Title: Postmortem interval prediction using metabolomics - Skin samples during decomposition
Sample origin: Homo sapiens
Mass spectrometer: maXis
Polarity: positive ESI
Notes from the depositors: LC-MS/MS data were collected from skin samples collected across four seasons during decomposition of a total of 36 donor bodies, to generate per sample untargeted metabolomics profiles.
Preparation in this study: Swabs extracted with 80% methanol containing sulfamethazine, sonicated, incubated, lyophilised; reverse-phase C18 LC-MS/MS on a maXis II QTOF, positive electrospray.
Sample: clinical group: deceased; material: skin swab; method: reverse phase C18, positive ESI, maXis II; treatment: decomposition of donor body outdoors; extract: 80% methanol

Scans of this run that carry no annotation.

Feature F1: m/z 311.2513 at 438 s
95.085 | 9
97.100 | 14
137.130 | 16
148.027 | 12
157.123 | 16
181.159 | 12
200.046 | 7
205.202 | 13
211.178 | 10
275.235 | 11
279.238 | 8
295.183 | 7
309.201 | 12
311.253 | 100

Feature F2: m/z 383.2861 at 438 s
147.103 | 56
183.169 | 72
185.125 | 78
211.171 | 59
219.010 | 84
241.132 | 61
262.263 | 59
267.206 | 59
271.174 | 100
272.071 | 86
365.304 | 84
366.223 | 72
367.269 | 97
381.359 | 66

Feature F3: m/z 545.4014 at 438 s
140.112 | 6
188.074 | 5
213.166 | 5
258.062 | 5
264.194 | 5
266.127 | 5
333.227 | 5
337.063 | 14
337.095 | 48
338.113 | 5
542.313 | 5
543.305 | 5
543.370 | 10
545.398 | 100

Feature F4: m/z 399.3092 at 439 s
163.115 | 5
179.108 | 5
211.179 | 6
212.110 | 6
215.181 | 6
231.075 | 6
261.104 | 5
269.179 | 7
355.353 | 5
380.324 | 5
397.253 | 9
397.305 | 7
397.334 | 11
399.309 | 100

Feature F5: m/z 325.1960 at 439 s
97.104 | 19
113.131 | 13
121.087 | 12
127.155 | 11
149.111 | 15
154.074 | 17
156.985 | 12
163.111 | 12
195.170 | 11
209.188 | 14
239.111 | 15
243.194 | 13
307.296 | 12
325.191 | 100

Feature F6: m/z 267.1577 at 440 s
155.149 | 60
189.104 | 63
248.163 | 71
249.133 | 90
249.151 | 100
265.249 | 74

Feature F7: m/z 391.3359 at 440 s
89.058 | 20
111.097 | 14
113.106 | 22
133.086 | 18
149.076 | 16
185.125 | 17
195.115 | 21
195.131 | 14
197.229 | 18
241.252 | 20
285.260 | 14
325.190 | 13
389.209 | 13
391.330 | 100

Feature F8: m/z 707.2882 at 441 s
225.180 | 4
226.214 | 4
337.105 | 13
365.054 | 4
365.131 | 100
366.133 | 15
367.139 | 4
369.298 | 7
487.295 | 3
592.311 | 4
703.474 | 5
704.447 | 4
705.426 | 7
705.471 | 11

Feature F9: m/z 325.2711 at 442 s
85.102 | 3
95.091 | 2
125.096 | 3
125.135 | 3
135.115 | 4
172.104 | 3
181.142 | 5
199.181 | 3
213.178 | 2
239.172 | 2
265.255 | 5
285.159 | 3
309.244 | 3
325.270 | 100

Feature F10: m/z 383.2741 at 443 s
117.076 | 26
148.069 | 21
159.123 | 27
171.115 | 26
175.081 | 23
217.198 | 26
223.128 | 26
271.260 | 24
364.278 | 28
365.302 | 34
367.324 | 100
367.415 | 25
381.129 | 25
381.311 | 24

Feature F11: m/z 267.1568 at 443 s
265.139 | 10
267.159 | 100

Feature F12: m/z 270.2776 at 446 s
102.092 | 21
172.164 | 11
173.131 | 12
185.188 | 9
193.110 | 9
209.187 | 11
229.178 | 16
233.226 | 13
251.129 | 11
251.237 | 27
252.234 | 10
270.274 | 100

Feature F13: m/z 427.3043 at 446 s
121.106 | 16
135.116 | 21
151.155 | 15
177.130 | 18
215.157 | 16
267.277 | 15
281.211 | 15
387.287 | 24
393.347 | 25
409.355 | 17
411.355 | 25
412.373 | 15
425.340 | 24
427.300 | 100

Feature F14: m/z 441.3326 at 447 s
159.107 | 100
165.105 | 53
193.188 | 59
197.123 | 59
269.173 | 55
283.246 | 57
334.305 | 54
403.311 | 66
421.391 | 57
423.327 | 79
424.329 | 86
425.337 | 82
439.270 | 69
439.342 | 84

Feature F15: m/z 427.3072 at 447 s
155.102 | 10
165.129 | 8
173.096 | 16
281.244 | 8
311.257 | 10
319.270 | 8
393.353 | 13
409.347 | 9
410.358 | 8
411.358 | 30
412.333 | 9
412.369 | 11
425.340 | 9
427.304 | 100

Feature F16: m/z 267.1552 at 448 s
97.103 | 90
223.189 | 100
232.123 | 76
233.224 | 91
249.153 | 52
265.263 | 91

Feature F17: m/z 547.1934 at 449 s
187.153 | 9
215.118 | 14
233.068 | 13
312.181 | 9
337.014 | 10
337.105 | 100
338.112 | 26
339.107 | 13
353.184 | 10
365.131 | 10
479.262 | 10
544.416 | 9
545.349 | 14
545.398 | 18

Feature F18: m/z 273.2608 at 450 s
81.029 | 18
81.072 | 26
109.099 | 15
110.111 | 17
123.115 | 16
149.129 | 36
163.148 | 47
171.110 | 23
175.103 | 20
178.166 | 18
187.123 | 20
191.142 | 17
217.191 | 20
273.261 | 100

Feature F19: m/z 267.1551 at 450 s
207.172 | 16
249.113 | 34
252.127 | 20
267.156 | 100

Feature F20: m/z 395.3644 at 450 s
159.121 | 100
177.137 | 44
184.076 | 33
185.109 | 29
185.133 | 32
217.188 | 25
227.174 | 28
242.147 | 27
275.274 | 25
283.233 | 29
335.238 | 30
338.111 | 34
353.283 | 25
377.310 | 28

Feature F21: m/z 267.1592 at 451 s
209.107 | 63
249.136 | 100

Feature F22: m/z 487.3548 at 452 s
85.095 | 8
95.083 | 10
97.093 | 12
231.119 | 10
243.018 | 8
243.126 | 9
296.196 | 10
299.271 | 12
313.266 | 11
484.429 | 9
485.304 | 18
485.343 | 20
485.371 | 16
487.349 | 100

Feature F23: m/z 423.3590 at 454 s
130.159 | 18
201.164 | 20
203.177 | 24
220.212 | 18
231.213 | 24
239.157 | 32
243.210 | 21
259.207 | 25
367.280 | 22
405.353 | 41
406.345 | 21
421.243 | 22
421.304 | 36
423.354 | 100

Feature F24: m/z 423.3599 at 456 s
121.104 | 41
133.086 | 62
159.117 | 55
161.131 | 100
175.132 | 41
175.153 | 44
187.149 | 40
211.142 | 52
215.184 | 54
218.160 | 42
285.198 | 47
367.186 | 79
405.345 | 76
406.379 | 40

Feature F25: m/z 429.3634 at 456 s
93.071 | 44
121.096 | 41
148.060 | 43
157.104 | 38
177.093 | 53
202.158 | 41
209.132 | 41
249.186 | 77
252.134 | 41
313.256 | 57
411.325 | 41
413.320 | 62
427.304 | 57
427.343 | 100

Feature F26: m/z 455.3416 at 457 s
97.098 | 34
121.095 | 28
161.078 | 29
189.123 | 30
191.176 | 31
221.077 | 30
224.170 | 29
249.143 | 35
299.155 | 40
373.324 | 34
435.323 | 40
437.337 | 100
438.350 | 33
453.318 | 91

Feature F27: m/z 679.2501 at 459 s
337.052 | 5
337.103 | 55
338.108 | 7
365.136 | 100
366.137 | 22
367.140 | 3
677.430 | 3

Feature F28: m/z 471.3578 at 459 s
163.132 | 12
187.103 | 12
201.163 | 14
205.159 | 12
217.195 | 21
227.120 | 14
247.134 | 15
411.325 | 12
425.314 | 12
425.355 | 16
451.307 | 13
453.346 | 29
469.335 | 28
471.352 | 100

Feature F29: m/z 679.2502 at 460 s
337.103 | 45
338.106 | 14
365.134 | 100
366.138 | 18
367.136 | 3
677.432 | 7

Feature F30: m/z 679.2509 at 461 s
337.103 | 43
338.109 | 11
365.133 | 100
366.138 | 16
399.313 | 5
677.409 | 4
677.451 | 6

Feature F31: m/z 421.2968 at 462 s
121.068 | 5
180.983 | 9
205.118 | 5
209.138 | 5
237.051 | 5
265.177 | 5
269.188 | 5
293.106 | 8
361.319 | 5
375.296 | 5
405.310 | 6
419.255 | 5
419.309 | 9
421.296 | 100

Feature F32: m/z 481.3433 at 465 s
93.068 | 7
95.085 | 14
160.121 | 7
190.113 | 7
200.076 | 6
218.992 | 7
227.120 | 6
239.233 | 7
273.212 | 7
293.167 | 7
465.382 | 8
478.371 | 10
479.337 | 25
481.347 | 100

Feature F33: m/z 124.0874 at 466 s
106.068 | 10
124.088 | 100

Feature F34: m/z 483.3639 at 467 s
97.097 | 19
107.076 | 7
123.043 | 7
158.964 | 7
171.101 | 13
181.130 | 8
187.139 | 10
233.074 | 6
293.214 | 8
409.335 | 6
481.283 | 8
481.312 | 9
481.367 | 22
483.364 | 100

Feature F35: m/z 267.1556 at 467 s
136.082 | 81
157.103 | 93
249.154 | 100

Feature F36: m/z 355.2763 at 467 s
97.102 | 100
121.105 | 66
143.110 | 34
153.127 | 41
171.109 | 31
229.180 | 41
235.237 | 34
249.208 | 35
314.296 | 31
318.304 | 66
321.313 | 34
337.243 | 36
337.327 | 33
353.322 | 31

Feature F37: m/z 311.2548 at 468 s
93.064 | 21
97.103 | 19
104.141 | 17
109.105 | 17
123.109 | 18
153.096 | 17
175.103 | 21
177.168 | 19
198.131 | 19
290.698 | 18
293.185 | 16
294.146 | 18
295.225 | 18
311.254 | 100

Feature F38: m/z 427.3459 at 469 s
127.092 | 23
153.092 | 29
159.099 | 21
171.112 | 25
191.105 | 27
233.150 | 24
265.251 | 23
270.212 | 21
276.272 | 23
409.350 | 29
411.324 | 21
425.341 | 31
425.376 | 26
427.347 | 100

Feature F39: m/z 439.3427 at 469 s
127.078 | 28
132.096 | 33
170.057 | 60
171.115 | 35
176.144 | 33
189.155 | 28
216.195 | 28
227.176 | 31
253.194 | 27
299.251 | 27
307.265 | 28
421.355 | 27
423.360 | 68
437.332 | 100

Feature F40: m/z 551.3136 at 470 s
97.031 | 13
111.116 | 14
125.064 | 12
143.102 | 12
253.140 | 13
261.102 | 12
293.212 | 22
371.225 | 13
485.364 | 13
507.486 | 12
549.250 | 14
549.336 | 49
549.378 | 80
551.318 | 100

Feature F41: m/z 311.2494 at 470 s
97.082 | 21
107.092 | 18
114.080 | 18
165.066 | 13
169.104 | 22
223.128 | 14
247.196 | 13
250.156 | 9
289.240 | 14
293.245 | 16
293.290 | 15
309.111 | 10
309.165 | 13
311.251 | 100

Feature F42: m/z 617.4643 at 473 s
135.116 | 4
183.215 | 4
193.019 | 5
226.209 | 4
233.080 | 5
332.225 | 4
365.135 | 5
367.336 | 4
426.348 | 5
614.415 | 6
615.338 | 6
615.417 | 10
615.467 | 6
617.461 | 100

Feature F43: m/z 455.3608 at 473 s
121.094 | 23
144.073 | 27
155.090 | 32
179.184 | 24
191.170 | 38
201.191 | 27
219.214 | 23
263.129 | 31
271.239 | 29
280.270 | 38
281.225 | 23
437.343 | 51
453.329 | 71
455.359 | 100

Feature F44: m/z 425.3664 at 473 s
161.142 | 69
189.161 | 65
191.163 | 90
217.188 | 66
221.133 | 69
243.219 | 74
253.193 | 59
379.344 | 79
406.337 | 59
407.362 | 60
408.388 | 91
423.243 | 63
423.303 | 74
423.364 | 100

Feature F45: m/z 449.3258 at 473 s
111.044 | 22
163.153 | 19
179.163 | 18
203.160 | 15
211.148 | 21
325.314 | 18
367.331 | 16
384.357 | 17
416.302 | 22
429.323 | 17
430.306 | 16
447.246 | 16
447.333 | 36
449.320 | 100

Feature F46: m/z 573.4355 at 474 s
159.102 | 4
185.070 | 2
197.135 | 2
233.089 | 3
248.163 | 2
261.107 | 13
319.168 | 5
337.092 | 8
338.102 | 6
365.069 | 2
365.138 | 14
366.142 | 4
571.396 | 3
573.434 | 100

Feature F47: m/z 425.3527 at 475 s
121.099 | 85
137.129 | 100
175.153 | 69
189.156 | 75
203.175 | 74
205.184 | 69
221.194 | 75
229.189 | 75
241.199 | 64
283.237 | 64
287.244 | 61
407.354 | 81
407.381 | 79
409.346 | 66

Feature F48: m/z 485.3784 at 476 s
147.119 | 2
153.123 | 2
169.087 | 4
191.104 | 2
217.191 | 2
232.030 | 2
239.091 | 2
240.205 | 2
251.136 | 2
283.284 | 3
295.226 | 2
483.209 | 2
483.329 | 4
485.379 | 100

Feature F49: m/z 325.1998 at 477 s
159.078 | 19
161.132 | 37
209.125 | 23
229.163 | 27
241.197 | 12
283.238 | 27
293.263 | 17
305.923 | 20
307.220 | 18
323.207 | 14
325.199 | 100

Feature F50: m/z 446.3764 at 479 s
124.076 | 28
147.118 | 54
169.108 | 30
173.096 | 29
177.095 | 33
212.155 | 30
219.211 | 35
326.268 | 27
409.347 | 60
425.332 | 35
426.348 | 65
427.350 | 100
428.363 | 42
443.332 | 31

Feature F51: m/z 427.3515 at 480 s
95.075 | 46
149.134 | 63
203.181 | 46
230.200 | 44
241.189 | 50
265.249 | 50
269.187 | 73
289.215 | 46
306.214 | 44
326.267 | 45
407.353 | 46
409.357 | 76
425.342 | 86
425.388 | 100

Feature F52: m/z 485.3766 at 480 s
93.066 | 17
129.068 | 12
169.089 | 16
189.112 | 29
221.158 | 15
227.110 | 21
228.110 | 14
261.082 | 17
265.161 | 15
284.249 | 12
420.343 | 12
445.346 | 18
483.336 | 62
485.370 | 100

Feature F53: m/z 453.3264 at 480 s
93.054 | 12
109.100 | 27
175.146 | 22
179.109 | 11
187.131 | 16
187.148 | 19
188.156 | 11
189.167 | 34
201.166 | 23
203.175 | 14
245.156 | 15
279.171 | 12
435.335 | 12
451.352 | 100

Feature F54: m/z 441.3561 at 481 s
91.055 | 9
107.072 | 10
147.119 | 10
183.126 | 11
184.123 | 9
205.150 | 9
233.195 | 9
287.243 | 9
311.218 | 11
407.326 | 9
421.364 | 20
439.321 | 21
439.335 | 28
441.356 | 100

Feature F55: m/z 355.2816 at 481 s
95.084 | 12
147.106 | 9
163.152 | 17
245.232 | 9
255.234 | 13
293.287 | 7
331.308 | 11
332.282 | 7
332.300 | 11
333.298 | 8
335.259 | 9
353.296 | 100
353.773 | 12
355.286 | 80

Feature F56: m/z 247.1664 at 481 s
124.084 | 100
189.112 | 25
229.180 | 22
247.163 | 72

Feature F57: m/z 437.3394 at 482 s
214.124 | 2
215.131 | 2
219.206 | 2
227.137 | 2
229.142 | 2
231.167 | 2
259.237 | 2
263.180 | 2
291.222 | 2
326.312 | 2
419.325 | 2
420.310 | 2
435.295 | 2
437.342 | 100

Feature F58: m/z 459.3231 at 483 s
121.077 | 1
145.046 | 1
177.163 | 1
303.225 | 1
403.387 | 1
415.345 | 1
439.297 | 1
439.362 | 1
441.344 | 1
443.308 | 1
444.288 | 2
454.264 | 1
457.359 | 3
459.323 | 100

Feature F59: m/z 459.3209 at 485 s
137.132 | 2
147.114 | 2
175.145 | 3
187.143 | 2
190.161 | 2
243.204 | 2
394.347 | 3
411.359 | 4
429.269 | 3
439.301 | 3
439.352 | 11
440.369 | 6
457.366 | 25
459.322 | 100

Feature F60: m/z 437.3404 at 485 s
169.079 | 3
203.184 | 3
211.143 | 3
225.124 | 3
233.146 | 3
235.172 | 3
296.191 | 3
401.332 | 3
402.328 | 3
419.351 | 4
421.369 | 5
435.279 | 3
435.319 | 3
437.339 | 100

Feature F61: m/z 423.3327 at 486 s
159.130 | 58
162.977 | 61
177.107 | 52
180.982 | 73
203.167 | 56
205.179 | 55
283.252 | 54
299.242 | 51
311.121 | 57
365.142 | 55
375.367 | 52
389.311 | 50
421.298 | 100
421.349 | 89

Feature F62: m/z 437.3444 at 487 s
163.150 | 8
173.102 | 10
197.109 | 11
205.160 | 11
220.176 | 9
222.094 | 9
261.222 | 9
274.081 | 9
367.305 | 10
401.257 | 9
401.331 | 9
403.294 | 10
421.324 | 11
437.343 | 100

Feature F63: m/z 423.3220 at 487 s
109.102 | 85
127.154 | 74
179.147 | 100
180.988 | 80
185.145 | 82
203.149 | 90
204.114 | 71
210.060 | 95
257.177 | 65
263.230 | 76
349.173 | 80
405.339 | 66
421.264 | 74
421.350 | 91

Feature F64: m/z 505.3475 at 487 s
151.107 | 10
177.108 | 11
189.110 | 11
221.142 | 16
249.094 | 13
255.235 | 12
449.341 | 10
463.356 | 25
464.343 | 10
479.748 | 14
481.361 | 22
489.295 | 9
503.372 | 29
505.342 | 100

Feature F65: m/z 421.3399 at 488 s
95.090 | 12
159.112 | 13
163.116 | 10
165.125 | 11
175.146 | 16
193.067 | 10
203.167 | 14
219.181 | 11
229.198 | 11
243.181 | 12
296.230 | 11
325.259 | 12
419.317 | 15
421.344 | 100

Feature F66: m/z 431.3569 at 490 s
158.104 | 28
161.080 | 21
199.152 | 31
203.182 | 22
261.168 | 25
303.187 | 21
323.205 | 27
393.353 | 21
412.364 | 25
413.374 | 21
415.358 | 29
429.286 | 48
429.319 | 100
429.376 | 50

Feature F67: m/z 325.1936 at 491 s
111.115 | 26
125.117 | 25
171.103 | 33
197.129 | 28
197.187 | 26
211.104 | 43
253.192 | 40
256.264 | 26
267.236 | 31
267.261 | 73
285.247 | 35
285.276 | 29
323.289 | 26
325.198 | 100

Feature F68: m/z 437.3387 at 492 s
137.135 | 69
165.125 | 89
173.122 | 66
175.061 | 72
175.112 | 86
175.142 | 64
201.132 | 83
203.177 | 69
223.173 | 66
227.084 | 100
229.191 | 80
296.117 | 99
333.252 | 75
435.317 | 84

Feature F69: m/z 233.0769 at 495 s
177.094 | 8
188.122 | 9
215.089 | 6
233.078 | 100

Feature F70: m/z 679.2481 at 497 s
239.094 | 5
261.223 | 4
337.045 | 7
337.104 | 48
337.186 | 4
338.111 | 16
365.134 | 100
366.144 | 48
367.141 | 9
494.368 | 4
620.449 | 5
676.396 | 4
677.430 | 7
677.462 | 8

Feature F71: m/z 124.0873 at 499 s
124.044 | 10
124.088 | 100
124.309 | 3

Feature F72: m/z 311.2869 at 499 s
108.071 | 56
113.135 | 68
149.067 | 34
163.138 | 70
191.171 | 59
195.181 | 100
254.715 | 27
257.187 | 59
275.262 | 41
291.169 | 27
293.212 | 24
293.290 | 70
294.266 | 54
309.128 | 54

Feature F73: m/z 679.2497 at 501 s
234.160 | 4
291.148 | 5
336.033 | 4
337.029 | 6
337.102 | 53
338.111 | 11
363.148 | 4
365.075 | 14
365.133 | 100
366.135 | 32
367.139 | 11
676.496 | 5
677.377 | 5
677.501 | 5

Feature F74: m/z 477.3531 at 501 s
265.131 | 11
267.135 | 10
307.198 | 6
331.249 | 11
409.023 | 9
423.286 | 8
436.307 | 7
437.249 | 7
437.326 | 7
455.328 | 11
460.381 | 6
474.373 | 7
475.389 | 17
477.354 | 100

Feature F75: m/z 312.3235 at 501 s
95.086 | 8
97.099 | 21
149.068 | 9
186.175 | 11
293.202 | 9
293.286 | 27
312.323 | 100

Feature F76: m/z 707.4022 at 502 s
319.218 | 5
337.030 | 6
337.104 | 100
338.073 | 5
338.105 | 12
339.120 | 4
365.137 | 27
366.133 | 9
475.194 | 6
577.264 | 7
651.342 | 7
652.334 | 5
705.431 | 7
707.401 | 84

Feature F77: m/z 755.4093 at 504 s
365.134 | 100
366.142 | 27
367.128 | 3
413.259 | 4
753.564 | 7

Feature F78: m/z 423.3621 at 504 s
95.088 | 15
121.100 | 15
175.147 | 13
177.125 | 11
205.194 | 27
217.192 | 28
219.177 | 23
231.175 | 12
259.201 | 10
285.224 | 13
327.269 | 64
328.270 | 17
339.264 | 17
423.356 | 100

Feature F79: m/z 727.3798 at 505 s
337.016 | 5
337.104 | 100
338.111 | 20
723.410 | 4
724.394 | 14
725.407 | 7
725.534 | 5

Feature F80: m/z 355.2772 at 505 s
95.080 | 8
193.152 | 9
226.928 | 7
353.160 | 5
353.306 | 5
355.280 | 100

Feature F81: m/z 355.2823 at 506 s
112.116 | 56
125.130 | 75
191.100 | 61
219.212 | 51
222.048 | 84
230.131 | 79
253.297 | 69
282.185 | 69
337.213 | 26
353.185 | 100
353.283 | 61

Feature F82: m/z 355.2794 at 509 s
97.064 | 6
107.090 | 6
121.053 | 7
135.083 | 8
186.907 | 7
189.156 | 7
253.162 | 4
259.205 | 11
267.215 | 7
280.240 | 8
313.301 | 11
331.259 | 13
355.283 | 100

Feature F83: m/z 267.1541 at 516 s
168.139 | 8
209.123 | 13
228.989 | 3
249.159 | 16
267.155 | 100

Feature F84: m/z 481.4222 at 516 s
95.088 | 39
151.110 | 45
165.121 | 42
185.101 | 41
185.126 | 50
193.137 | 48
253.247 | 41
392.207 | 38
438.350 | 68
460.371 | 45
461.295 | 41
461.382 | 53
479.341 | 58
479.416 | 100

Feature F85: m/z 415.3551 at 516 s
83.089 | 58
191.156 | 41
198.136 | 41
201.162 | 32
215.164 | 33
216.178 | 36
220.211 | 30
241.190 | 30
287.270 | 46
395.341 | 36
395.369 | 100
413.276 | 40
413.332 | 39
413.385 | 45

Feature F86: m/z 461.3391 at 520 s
179.042 | 11
227.115 | 10
242.183 | 9
285.179 | 13
297.078 | 9
303.219 | 9
304.224 | 10
401.358 | 9
441.378 | 17
443.322 | 17
459.232 | 12
459.351 | 11
459.400 | 8
461.340 | 100

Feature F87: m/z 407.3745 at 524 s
82.036 | 20
97.097 | 29
99.112 | 17
121.098 | 34
124.117 | 16
153.123 | 18
175.141 | 24
203.180 | 100
217.192 | 48
219.112 | 17
255.207 | 15
335.252 | 16
337.289 | 16
391.337 | 18

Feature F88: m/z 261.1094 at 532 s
260.088 | 4
261.109 | 100
261.200 | 5
261.272 | 5

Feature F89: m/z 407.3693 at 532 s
142.073 | 17
147.112 | 25
165.163 | 17
185.127 | 20
191.172 | 16
203.174 | 19
204.157 | 15
251.178 | 19
267.245 | 15
269.227 | 19
285.275 | 17
287.160 | 24
392.384 | 22
407.375 | 100

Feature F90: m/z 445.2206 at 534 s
109.080 | 23
123.074 | 17
156.859 | 19
180.060 | 20
259.036 | 19
283.240 | 28
315.099 | 17
316.097 | 22
371.105 | 17
393.336 | 17
429.337 | 29
443.333 | 82
443.407 | 28
445.224 | 100

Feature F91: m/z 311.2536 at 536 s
96.079 | 15
127.105 | 28
135.114 | 21
175.091 | 17
185.124 | 22
211.154 | 29
226.132 | 22
257.187 | 27
258.179 | 33
277.225 | 14
283.181 | 16
293.188 | 15
309.155 | 14
311.254 | 100
